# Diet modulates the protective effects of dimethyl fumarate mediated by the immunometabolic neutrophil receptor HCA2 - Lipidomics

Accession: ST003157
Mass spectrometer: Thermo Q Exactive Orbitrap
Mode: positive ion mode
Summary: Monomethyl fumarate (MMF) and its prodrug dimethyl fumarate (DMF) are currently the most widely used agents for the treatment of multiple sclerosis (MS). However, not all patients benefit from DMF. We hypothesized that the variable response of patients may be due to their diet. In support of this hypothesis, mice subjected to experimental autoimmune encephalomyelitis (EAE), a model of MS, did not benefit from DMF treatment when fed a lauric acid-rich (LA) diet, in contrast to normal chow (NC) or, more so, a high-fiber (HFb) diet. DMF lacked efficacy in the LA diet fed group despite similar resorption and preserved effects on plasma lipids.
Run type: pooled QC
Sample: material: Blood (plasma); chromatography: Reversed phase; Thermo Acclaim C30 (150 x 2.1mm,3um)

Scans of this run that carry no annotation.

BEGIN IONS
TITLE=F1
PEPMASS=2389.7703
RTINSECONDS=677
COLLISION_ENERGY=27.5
184.074 83
198.089 17
603.539 47
625.519 100
626.523 45
749.518 70
750.519 31
808.586 84
809.592 33
2092.867 15
END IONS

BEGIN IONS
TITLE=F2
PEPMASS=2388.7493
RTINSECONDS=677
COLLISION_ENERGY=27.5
184.074 92
198.089 19
603.536 22
625.521 100
626.526 53
749.510 69
750.520 30
808.585 94
809.589 36
2343.978 22
END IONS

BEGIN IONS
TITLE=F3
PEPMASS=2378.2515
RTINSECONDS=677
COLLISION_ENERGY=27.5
184.074 100
198.090 18
502.332 25
506.365 22
603.535 20
625.519 42
627.525 17
749.508 37
808.583 39
809.589 25
END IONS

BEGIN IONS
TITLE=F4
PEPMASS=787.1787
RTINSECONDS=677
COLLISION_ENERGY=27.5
86.097 5
184.074 100
END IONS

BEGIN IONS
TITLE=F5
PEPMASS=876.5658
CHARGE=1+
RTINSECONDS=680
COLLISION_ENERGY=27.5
86.097 36
91.949 23
91.956 7
146.982 100
184.074 5
603.539 23
625.420 5
625.518 74
749.511 34
808.584 22
END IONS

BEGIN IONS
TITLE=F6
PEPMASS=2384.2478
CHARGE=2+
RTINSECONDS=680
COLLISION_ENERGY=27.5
603.536 15
625.518 73
626.522 37
627.527 9
749.512 60
750.513 36
751.520 10
808.585 100
809.588 67
810.592 21
END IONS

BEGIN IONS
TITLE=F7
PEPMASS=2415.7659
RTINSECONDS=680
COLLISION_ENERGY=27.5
184.073 17
603.537 21
604.546 13
625.518 100
626.520 40
749.513 67
750.511 33
808.584 86
809.588 38
1735.921 9
END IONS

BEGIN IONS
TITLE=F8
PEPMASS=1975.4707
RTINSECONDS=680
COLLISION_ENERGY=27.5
146.982 45
184.074 75
198.090 16
603.538 20
625.517 100
626.526 33
749.510 66
750.518 19
808.584 53
809.595 26
END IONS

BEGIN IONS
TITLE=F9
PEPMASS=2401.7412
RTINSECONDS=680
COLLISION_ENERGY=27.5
184.074 97
625.517 89
626.524 42
627.537 20
749.512 93
750.522 35
808.582 100
809.592 49
1116.185 21
1480.485 22
END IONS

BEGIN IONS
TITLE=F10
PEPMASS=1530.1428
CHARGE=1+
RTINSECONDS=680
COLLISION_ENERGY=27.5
169.103 5
176.220 6
184.074 100
224.134 4
299.724 6
325.912 6
510.402 5
629.652 5
943.624 5
967.812 6
END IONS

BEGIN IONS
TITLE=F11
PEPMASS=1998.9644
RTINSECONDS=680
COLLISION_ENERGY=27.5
146.982 41
184.074 55
603.537 28
625.517 100
626.524 16
649.524 15
749.513 49
750.521 19
808.583 47
809.588 15
END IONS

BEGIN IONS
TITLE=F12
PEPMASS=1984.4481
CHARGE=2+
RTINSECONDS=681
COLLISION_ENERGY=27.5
603.538 36
625.518 86
626.525 49
749.513 88
750.514 36
808.589 100
809.591 83
810.597 39
1368.342 29
1616.853 26
END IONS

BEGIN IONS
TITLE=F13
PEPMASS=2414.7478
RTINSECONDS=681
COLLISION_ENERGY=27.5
184.074 26
198.089 9
603.538 31
625.519 100
626.525 45
749.510 81
750.516 23
808.583 80
809.589 35
2082.623 12
END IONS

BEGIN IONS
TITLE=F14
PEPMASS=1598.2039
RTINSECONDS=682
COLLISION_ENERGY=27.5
146.982 13
184.074 100
185.077 6
603.535 4
625.519 16
626.523 8
749.513 7
750.514 4
808.584 6
810.593 4
END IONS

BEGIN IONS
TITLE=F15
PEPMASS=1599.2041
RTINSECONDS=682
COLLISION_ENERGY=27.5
125.000 3
146.982 10
184.074 100
185.077 8
502.331 4
625.518 10
626.520 8
749.518 4
808.581 5
809.592 4
END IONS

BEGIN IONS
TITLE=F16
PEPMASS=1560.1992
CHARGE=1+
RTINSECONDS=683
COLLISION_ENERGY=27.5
184.074 100
507.840 6
507.930 4
551.359 4
585.133 4
650.515 6
731.097 4
733.897 4
774.612 5
928.791 4
END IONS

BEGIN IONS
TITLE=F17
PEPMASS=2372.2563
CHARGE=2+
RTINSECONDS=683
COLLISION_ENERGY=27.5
507.902 11
603.538 18
625.520 63
626.525 22
749.513 64
750.517 28
786.609 16
808.585 100
809.590 40
1599.172 11
END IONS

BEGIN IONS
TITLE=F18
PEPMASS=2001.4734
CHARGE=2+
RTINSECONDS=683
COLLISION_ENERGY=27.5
603.538 19
625.518 71
626.524 33
649.518 12
650.522 11
749.512 65
750.515 26
808.584 100
809.588 44
810.592 13
END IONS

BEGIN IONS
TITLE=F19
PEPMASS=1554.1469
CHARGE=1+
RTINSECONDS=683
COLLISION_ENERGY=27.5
125.000 3
184.074 100
786.606 5
END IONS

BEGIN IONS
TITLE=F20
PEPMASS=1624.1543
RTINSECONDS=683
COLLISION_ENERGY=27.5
146.982 22
184.074 100
185.077 8
603.538 7
625.519 27
626.523 8
749.506 21
750.514 7
808.589 19
809.589 5
END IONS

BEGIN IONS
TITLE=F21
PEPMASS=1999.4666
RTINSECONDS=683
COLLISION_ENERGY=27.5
146.982 64
184.073 44
603.537 26
625.520 100
626.525 37
649.521 35
749.507 71
750.515 27
808.587 67
809.589 22
END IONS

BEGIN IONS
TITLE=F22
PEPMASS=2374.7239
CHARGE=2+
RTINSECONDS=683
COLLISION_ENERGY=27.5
603.537 16
625.516 51
626.525 21
749.517 58
750.512 15
786.609 14
808.582 100
808.719 12
809.589 51
810.604 13
END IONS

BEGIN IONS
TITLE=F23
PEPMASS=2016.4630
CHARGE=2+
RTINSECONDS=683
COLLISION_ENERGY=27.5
570.915 13
603.537 21
625.521 70
626.524 28
749.513 82
750.517 34
808.586 100
809.590 37
810.590 20
1264.247 14
END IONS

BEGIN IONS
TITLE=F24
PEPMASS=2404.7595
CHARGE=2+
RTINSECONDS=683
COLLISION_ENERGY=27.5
625.520 64
626.517 16
749.512 51
750.524 18
808.585 100
809.595 36
810.596 13
832.591 15
1027.169 12
4563.793 12
END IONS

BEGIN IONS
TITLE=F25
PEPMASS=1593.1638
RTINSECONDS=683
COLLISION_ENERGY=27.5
146.982 69
177.492 14
184.074 80
387.626 16
603.535 28
615.227 19
625.519 100
733.524 21
749.510 59
808.589 66
END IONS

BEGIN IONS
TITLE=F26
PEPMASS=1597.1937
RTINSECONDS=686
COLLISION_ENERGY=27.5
146.982 22
184.074 100
603.535 7
625.518 23
626.523 19
627.525 11
749.510 9
750.516 9
808.584 8
809.585 8
END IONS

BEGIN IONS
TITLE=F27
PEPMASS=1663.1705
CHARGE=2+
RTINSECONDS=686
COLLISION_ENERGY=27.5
603.541 13
625.519 76
626.521 27
749.510 62
750.515 29
808.585 100
809.589 56
1595.186 7
1787.507 5
2942.763 5
END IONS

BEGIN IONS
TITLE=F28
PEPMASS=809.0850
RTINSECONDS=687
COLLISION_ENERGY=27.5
86.097 32
91.952 8
95.086 4
146.982 100
184.074 8
465.239 4
603.537 18
625.519 40
626.520 6
749.512 8
END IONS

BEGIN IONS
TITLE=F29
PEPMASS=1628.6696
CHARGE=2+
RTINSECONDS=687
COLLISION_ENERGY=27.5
357.887 6
603.538 23
625.519 82
626.525 21
749.511 62
750.516 15
808.586 100
809.593 27
1300.327 7
3026.717 8
END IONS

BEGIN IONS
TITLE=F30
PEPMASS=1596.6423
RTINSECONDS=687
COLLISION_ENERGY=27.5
146.982 34
184.074 100
625.518 36
626.522 35
627.524 17
749.514 16
750.514 19
808.583 14
809.590 17
810.591 11
END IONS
